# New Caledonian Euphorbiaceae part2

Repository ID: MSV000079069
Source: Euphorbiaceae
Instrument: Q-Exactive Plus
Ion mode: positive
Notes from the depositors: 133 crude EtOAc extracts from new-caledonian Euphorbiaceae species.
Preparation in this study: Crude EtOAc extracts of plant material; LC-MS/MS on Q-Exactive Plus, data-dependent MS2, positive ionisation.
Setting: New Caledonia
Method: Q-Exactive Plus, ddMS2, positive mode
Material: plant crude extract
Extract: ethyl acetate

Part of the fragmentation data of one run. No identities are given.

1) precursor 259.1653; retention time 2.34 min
(65.0467,5%); (84.0812,5%); (101.9500,8%); (111.0439,5%); (112.0757,7%); (114.0915,5%); (139.0863,28%); (144.1017,15%); (157.0969,48%); (181.1330,17%); (197.9740,5%); (199.1442,10%); (209.1281,100%); (210.1314,10%); (227.1385,61%); (228.1416,7%); (241.1542,32%)

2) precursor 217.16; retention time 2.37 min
(114.0915,100%); (115.0948,14%); (157.0108,21%)

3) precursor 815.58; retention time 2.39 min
(64.0331,5%); (64.0366,1%); (815.5798,100%)

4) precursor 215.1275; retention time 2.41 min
(55.0549,14%); (67.0548,7%); (69.0340,3%); (69.0704,3%); (79.0546,4%); (81.0703,4%); (83.0859,20%); (93.0703,2%); (97.1015,43%); (98.1048,2%); (107.0857,11%); (109.1013,2%); (114.0913,5%); (125.0961,31%); (126.0995,2%); (135.0803,3%); (171.1016,3%); (189.1119,3%); (197.1166,2%); (215.1275,100%)

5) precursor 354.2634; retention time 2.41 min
(72.0813,100%); (81.0703,5%); (98.0967,6%); (114.0914,8%); (123.1168,25%); (154.1588,5%); (201.1118,6%); (354.2632,30%)

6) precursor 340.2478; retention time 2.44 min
(58.0658,100%); (81.0703,6%); (84.0812,6%); (114.0915,16%); (123.1169,27%); (140.1432,12%); (201.1119,7%); (340.2479,19%)

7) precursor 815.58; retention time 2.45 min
(64.0219,3%); (64.0258,5%); (64.0277,1%); (130.9052,1%); (257.8127,1%); (325.9906,1%); (346.7218,1%); (545.1148,1%); (592.1759,1%); (734.6843,1%); (815.5798,100%)

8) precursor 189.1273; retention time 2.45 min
(69.0340,3%); (69.0704,3%); (79.0216,5%); (81.0702,6%); (87.0444,8%); (95.0857,5%); (105.0700,13%); (107.0858,4%); (109.0650,3%); (115.0391,4%); (119.0491,3%); (119.0855,25%); (131.0852,3%); (133.0647,5%); (133.1010,14%); (143.0853,5%); (144.9470,8%); (145.1006,5%); (147.0801,11%); (147.1165,13%); (156.0930,8%); (160.0880,3%); (161.0958,9%); (161.1322,30%); (162.1352,3%); (171.1165,14%); (174.1036,26%); (189.1270,100%)

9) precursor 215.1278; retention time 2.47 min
(55.0549,14%); (67.0548,8%); (69.0341,3%); (69.0704,4%); (79.0546,6%); (81.0702,4%); (83.0859,18%); (84.9601,2%); (93.0701,3%); (97.1014,46%); (98.1046,2%); (99.0442,2%); (107.0857,11%); (109.1015,2%); (114.0916,4%); (121.0285,3%); (125.0960,32%); (126.0994,2%); (135.0804,4%); (154.9413,4%); (171.1011,2%); (172.9522,5%); (189.1119,3%); (215.1273,100%)

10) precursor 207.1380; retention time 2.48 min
(81.0703,5%); (83.0495,20%); (95.0857,15%); (105.0700,13%); (107.0856,16%); (109.0649,9%); (119.0855,22%); (120.0939,7%); (121.1012,12%); (123.0804,70%); (123.1165,8%); (124.0836,5%); (133.0646,8%); (133.1011,7%); (147.0802,7%); (147.1166,11%); (149.0958,63%); (150.0992,5%); (151.0750,40%); (161.0963,5%); (161.1321,30%); (165.1269,6%); (171.1165,13%); (174.1036,5%); (184.9687,8%); (189.1270,94%); (190.1301,11%); (207.1375,100%)

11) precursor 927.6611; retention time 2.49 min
(64.4558,1%); (927.6613,100%)

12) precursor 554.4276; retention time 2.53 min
(96.0811,6%); (114.0914,100%); (131.1177,6%); (209.1644,9%); (226.1911,7%); (227.1750,23%); (228.1591,19%); (244.2014,9%); (322.2486,5%); (339.2750,4%); (340.2582,9%); (341.2417,9%); (357.2855,7%)

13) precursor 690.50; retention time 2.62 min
(689.4919,100%); (690.4952,87%)

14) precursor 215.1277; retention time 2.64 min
(55.0549,15%); (64.0453,2%); (67.0548,8%); (69.0340,3%); (69.0704,3%); (79.0546,5%); (81.0703,5%); (83.0497,2%); (83.0859,21%); (93.0702,3%); (97.1014,47%); (98.1047,2%); (99.0441,2%); (107.0857,11%); (109.1013,2%); (125.0961,33%); (126.0994,2%); (135.0805,4%); (171.1014,2%); (189.1120,3%); (197.1168,2%); (215.1274,100%)

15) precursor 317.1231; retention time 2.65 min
(55.0549,20%); (83.0496,24%); (87.0444,95%); (101.0599,77%); (111.0442,100%); (112.0477,4%); (114.0915,5%); (115.0391,45%); (129.0546,31%); (189.0758,4%); (203.0911,5%)

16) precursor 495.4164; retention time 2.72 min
(58.0661,28%); (72.0816,100%); (81.0707,7%); (98.0971,7%); (123.1174,17%); (140.1439,21%); (154.1595,5%); (356.2805,4%); (495.4171,19%)

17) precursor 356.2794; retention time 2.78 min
(72.0812,100%); (81.0702,8%); (98.0966,5%); (123.1168,24%); (254.2107,5%); (356.2788,21%)

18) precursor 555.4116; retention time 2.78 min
(96.0809,7%); (114.0914,100%); (209.1647,11%); (227.1748,10%); (228.1590,42%); (229.1626,4%); (245.1856,11%); (322.2486,5%); (340.2583,6%); (341.2421,18%); (358.2696,8%); (453.3414,4%)

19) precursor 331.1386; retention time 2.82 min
(55.0549,27%); (83.0495,30%); (101.0599,91%); (111.0442,100%); (112.0475,4%); (114.0914,9%); (129.0545,29%); (185.0806,5%)

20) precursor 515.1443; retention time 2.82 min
(112.9912,9%); (114.0916,9%); (131.0015,11%); (149.0122,7%); (181.0169,5%); (185.0118,21%); (199.0275,10%); (203.0224,100%); (204.0257,5%); (221.0330,38%); (241.0378,22%); (259.0485,100%); (260.0522,8%); (277.0591,57%); (331.0688,6%); (351.0726,4%); (369.0856,11%); (387.0953,14%)

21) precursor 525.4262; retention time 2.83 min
(72.0813,100%); (81.0703,17%); (86.0968,8%); (88.0760,51%); (98.0967,9%); (114.0914,15%); (123.1168,45%); (154.1588,11%); (170.1537,13%); (356.2788,13%); (478.3888,6%); (525.4261,5%)

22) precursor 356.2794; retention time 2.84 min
(72.0813,100%); (81.0703,8%); (98.0967,5%); (123.1169,25%); (356.2792,20%)

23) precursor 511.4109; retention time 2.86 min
(58.0658,24%); (72.0813,14%); (81.0703,11%); (86.0969,12%); (88.0761,100%); (114.0915,16%); (123.1169,25%); (140.1433,17%); (170.1538,13%); (342.2641,5%)

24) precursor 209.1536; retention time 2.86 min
(69.0704,19%); (71.0497,13%); (81.0702,15%); (83.0496,14%); (93.0702,18%); (95.0858,36%); (107.0857,45%); (109.1013,18%); (121.1012,34%); (133.1010,22%); (135.0802,20%); (135.1167,15%); (147.1167,13%); (149.0960,17%); (149.1323,23%); (151.1115,100%); (163.1478,15%); (165.1271,22%); (168.9165,13%); (173.1323,25%); (178.0983,18%); (181.0855,25%); (185.9276,14%); (186.9272,29%); (191.1427,58%); (194.0936,28%); (203.9382,22%); (209.1524,23%)

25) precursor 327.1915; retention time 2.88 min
(70.0293,28%); (81.0702,4%); (84.0812,7%); (110.0600,5%); (112.0758,77%); (114.0913,9%); (126.1279,9%); (154.1225,24%); (156.1381,21%); (184.1330,100%); (185.1365,8%); (327.1908,8%)

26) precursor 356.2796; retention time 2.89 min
(72.0813,100%); (81.0703,8%); (98.0967,5%); (123.1169,23%); (356.2791,20%)

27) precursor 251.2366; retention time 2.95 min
(55.0549,24%); (56.9654,8%); (57.0705,10%); (67.0548,38%); (69.0704,46%); (79.0215,10%); (81.0703,86%); (83.0860,38%); (85.0652,11%); (93.0702,20%); (95.0494,8%); (95.0858,100%); (97.1016,28%); (105.0699,8%); (107.0858,17%); (109.1013,51%); (111.1168,10%); (121.1011,21%); (123.1167,19%); (131.0851,8%); (133.1012,10%); (135.1168,18%); (137.1323,13%); (147.1165,8%); (149.1322,13%); (233.1524,8%); (233.2263,9%); (251.2369,17%)

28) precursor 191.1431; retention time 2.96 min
(61.0113,8%); (67.0548,10%); (69.0341,8%); (71.0497,28%); (81.0703,11%); (85.0652,13%); (93.0702,12%); (95.0495,9%); (95.0858,14%); (97.0651,10%); (105.0701,21%); (107.0857,64%); (109.0649,10%); (109.1013,64%); (119.0855,12%); (121.0648,11%); (121.1012,57%); (123.0804,20%); (131.0855,40%); (133.1011,55%); (135.0803,31%); (145.1009,17%); (147.1167,27%); (149.0960,12%); (149.1323,24%); (158.1087,9%); (173.1322,61%); (191.1427,100%)

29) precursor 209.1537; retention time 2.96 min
(57.0706,9%); (69.0704,9%); (71.0496,10%); (81.0704,10%); (93.0702,13%); (95.0859,18%); (107.0858,28%); (109.0650,100%); (109.1013,19%); (121.1012,16%); (123.0805,18%); (131.0855,8%); (133.1012,17%); (135.0803,28%); (135.1168,8%); (147.1166,9%); (149.0959,12%); (149.1323,22%); (151.1116,48%); (153.0910,8%); (163.1482,8%); (168.9165,7%); (173.1323,15%); (185.9637,8%); (186.9274,19%); (191.1428,49%); (203.9381,14%); (209.1530,20%)

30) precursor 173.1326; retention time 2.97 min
(81.0704,2%); (105.0701,4%); (119.0856,4%); (131.0855,56%); (132.0888,4%); (144.0937,2%); (145.1010,18%); (150.0141,3%); (158.1088,13%); (173.1323,100%)

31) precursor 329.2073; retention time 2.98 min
(265.1902,15%); (283.2011,100%); (284.2044,12%); (311.1954,8%)

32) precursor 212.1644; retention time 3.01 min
(55.0548,19%); (57.0705,27%); (67.0548,31%); (69.0704,71%); (71.0496,12%); (79.0546,13%); (81.0703,51%); (83.0859,86%); (85.0651,15%); (86.0604,10%); (88.0760,16%); (93.0702,47%); (95.0858,27%); (97.0650,27%); (97.1014,13%); (100.0758,20%); (107.0856,41%); (109.1013,23%); (111.0806,26%); (114.0913,18%); (121.1012,25%); (135.1169,12%); (149.1323,91%); (159.1166,11%); (166.1587,100%); (167.1425,23%); (184.1693,12%); (212.1643,36%)

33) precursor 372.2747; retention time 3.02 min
(72.0813,14%); (81.0703,10%); (86.0968,13%); (88.0760,100%); (114.0914,10%); (123.1168,31%); (170.1537,9%)

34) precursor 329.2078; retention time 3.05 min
(69.0704,7%); (81.0705,6%); (84.0813,8%); (112.0759,9%); (155.0813,47%); (197.1286,100%); (198.1325,7%); (211.1429,11%); (223.1438,7%); (225.1232,97%); (226.1268,7%); (241.1542,7%); (283.2015,8%); (311.1967,13%)

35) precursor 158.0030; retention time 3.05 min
(55.9351,30%); (72.9376,5%); (78.9975,20%); (88.9688,6%); (90.9480,7%); (97.0079,25%); (106.9921,100%); (107.0000,28%); (107.9506,7%); (114.9716,4%); (115.9643,10%); (116.0054,43%); (117.9596,8%); (125.0026,89%); (128.9507,42%); (135.9453,23%); (146.9612,10%); (153.9557,6%)

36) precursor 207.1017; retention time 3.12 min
(81.0703,4%); (95.0858,10%); (105.0700,7%); (107.0857,7%); (115.9642,6%); (119.0855,6%); (123.0804,10%); (133.1009,5%); (147.1166,7%); (149.0958,7%); (161.0959,32%); (161.1319,6%); (184.9687,18%); (189.0907,100%); (190.0939,11%); (207.1012,19%)

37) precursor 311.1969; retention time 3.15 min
(82.0655,5%); (84.0812,14%); (98.0967,4%); (110.0602,4%); (112.0759,11%); (114.0914,13%); (130.0863,10%); (138.1276,29%); (154.1225,9%); (182.1171,8%); (193.1334,11%); (209.1285,7%); (223.1438,100%); (224.1474,9%); (255.1696,13%); (263.1751,11%); (265.1906,6%); (281.1855,48%); (282.1896,7%); (293.1854,48%); (294.1891,4%); (311.1960,65%)

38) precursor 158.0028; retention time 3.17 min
(55.9351,31%); (72.9377,4%); (74.9380,4%); (78.9975,18%); (88.9688,5%); (90.9480,7%); (97.0079,25%); (102.0916,5%); (106.9923,100%); (107.0000,20%); (107.9506,7%); (114.9715,4%); (115.9642,12%); (116.0053,33%); (117.9595,8%); (125.0025,87%); (128.9507,42%); (135.9452,21%); (146.9611,11%); (153.9556,6%)

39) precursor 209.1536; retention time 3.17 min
(69.0704,12%); (71.0497,6%); (81.0703,9%); (93.0702,16%); (95.0858,11%); (105.0701,14%); (107.0857,39%); (109.1013,24%); (119.0856,100%); (120.0889,9%); (121.1012,62%); (123.1168,22%); (131.0851,5%); (133.1013,9%); (135.1168,10%); (149.0959,7%); (149.1322,12%); (151.1115,7%); (163.1479,31%); (168.9164,6%); (173.1322,17%); (185.9277,8%); (185.9644,5%); (186.9272,12%); (191.1428,81%); (192.1464,9%); (203.9381,13%); (209.1530,17%)

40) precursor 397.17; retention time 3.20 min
(98.0966,100%); (99.0999,30%); (182.1537,12%); (183.1572,8%); (311.1165,11%); (312.1193,33%); (313.1134,17%)

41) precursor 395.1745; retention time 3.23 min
(98.0966,100%); (182.1535,17%); (311.1164,54%); (312.1190,5%)

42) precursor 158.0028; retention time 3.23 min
(55.9350,32%); (72.9375,5%); (74.9380,4%); (78.9974,18%); (88.9687,6%); (90.9479,7%); (97.0078,28%); (106.9920,100%); (106.9998,22%); (107.9505,7%); (114.9715,4%); (115.9641,10%); (116.0052,27%); (117.9594,9%); (125.0024,100%); (128.9506,41%); (135.9451,20%); (146.9609,11%); (153.9554,6%)

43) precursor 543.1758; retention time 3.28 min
(131.0014,5%); (185.0116,10%); (185.0806,24%); (199.0274,7%); (203.0223,45%); (213.0434,17%); (213.1113,5%); (221.0329,13%); (227.0589,5%); (231.0537,83%); (232.0575,4%); (241.0385,13%); (249.0639,21%); (259.0485,43%); (269.0692,13%); (277.0587,17%); (287.0797,100%); (288.0823,9%); (305.0902,37%); (369.0846,6%); (387.0937,4%); (397.1165,13%); (415.1266,18%)

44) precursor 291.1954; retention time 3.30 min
(55.0548,33%); (57.0341,37%); (67.0547,36%); (69.0703,28%); (79.0545,35%); (81.0703,65%); (83.0495,30%); (93.0702,55%); (95.0859,37%); (105.0699,38%); (107.0493,38%); (107.0856,37%); (109.0648,33%); (109.1013,28%); (117.0697,26%); (119.0855,54%); (121.0648,36%); (121.1012,26%); (131.0852,36%); (133.1007,33%); (135.0801,100%); (145.1005,33%); (147.0800,26%); (149.0963,31%); (157.1007,27%); (161.0958,36%); (273.1850,31%); (291.1945,75%)

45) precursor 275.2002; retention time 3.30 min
(55.0548,24%); (56.9653,12%); (67.0547,27%); (69.0703,23%); (79.0546,23%); (81.0702,40%); (83.0859,18%); (91.0545,40%); (93.0701,34%); (95.0857,31%); (105.0700,76%); (107.0856,34%); (109.1011,14%); (119.0855,65%); (121.1012,24%); (131.0854,26%); (133.1010,100%); (135.0801,16%); (135.1165,14%); (145.1009,31%); (147.1166,65%); (149.0950,14%); (149.1066,16%); (159.1165,25%); (161.1321,17%); (163.1111,15%); (257.1899,16%); (275.1992,88%)

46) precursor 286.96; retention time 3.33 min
(63.0002,87%); (64.9972,46%); (79.0216,5%); (81.0704,5%); (98.9844,100%); (124.9998,48%); (160.9762,39%); (162.9731,17%); (222.9683,5%); (224.9657,8%)

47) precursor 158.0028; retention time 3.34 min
(55.9350,30%); (74.9380,5%); (78.9974,18%); (88.9688,6%); (90.9480,7%); (97.0079,28%); (106.9922,100%); (106.9999,17%); (107.9506,6%); (115.9642,12%); (116.0053,23%); (117.9596,10%); (125.0025,95%); (128.9507,38%); (135.9452,19%); (146.9611,12%); (153.9556,6%)

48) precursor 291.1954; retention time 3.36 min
(55.0549,24%); (67.0548,26%); (69.0704,20%); (79.0546,23%); (81.0703,45%); (83.0496,34%); (91.0546,21%); (93.0702,44%); (95.0858,37%); (105.0701,33%); (107.0493,62%); (107.0858,38%); (109.0648,17%); (109.1013,25%); (119.0856,39%); (121.0649,26%); (121.1013,24%); (131.0855,28%); (133.1010,34%); (135.0803,100%); (145.1010,28%); (147.0803,24%); (147.1168,17%); (149.0959,31%); (157.1011,17%); (161.0959,34%); (273.1844,36%); (291.1949,59%)

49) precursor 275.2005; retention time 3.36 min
(55.0549,26%); (67.0548,37%); (69.0704,30%); (79.0548,26%); (81.0703,58%); (83.0860,16%); (91.0546,51%); (93.0702,41%); (95.0858,33%); (105.0701,87%); (107.0857,38%); (109.0650,14%); (109.1014,24%); (119.0856,72%); (121.1013,31%); (131.0855,28%); (133.1012,100%); (135.1167,15%); (145.1010,32%); (147.1166,76%); (149.0959,21%); (159.1167,28%); (161.1324,21%); (163.1114,14%); (173.1322,18%); (189.0793,16%); (257.1901,13%); (275.2002,97%)

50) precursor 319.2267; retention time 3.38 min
(81.0701,41%); (93.0702,39%); (95.0858,63%); (107.0856,42%); (109.1013,54%); (119.0856,41%); (121.1012,54%); (133.1014,40%); (135.1167,33%); (145.1009,52%); (147.1166,36%); (159.1167,68%); (161.1321,43%); (163.1114,31%); (171.1160,23%); (173.1321,30%); (177.1273,61%); (185.1322,42%); (199.1479,44%); (203.1430,32%); (241.1944,40%); (243.1738,28%); (255.2100,34%); (259.2051,33%); (265.1941,35%); (283.2054,89%); (301.2157,100%); (319.2259,29%)

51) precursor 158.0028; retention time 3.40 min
(55.9350,29%); (72.9376,4%); (78.9974,18%); (88.9688,5%); (90.9479,7%); (97.0078,27%); (106.9922,100%); (106.9998,15%); (107.9506,6%); (114.9717,4%); (115.9641,11%); (116.0053,17%); (117.9595,9%); (125.0025,96%); (128.9507,39%); (135.9452,18%); (146.9611,9%); (153.9556,5%)
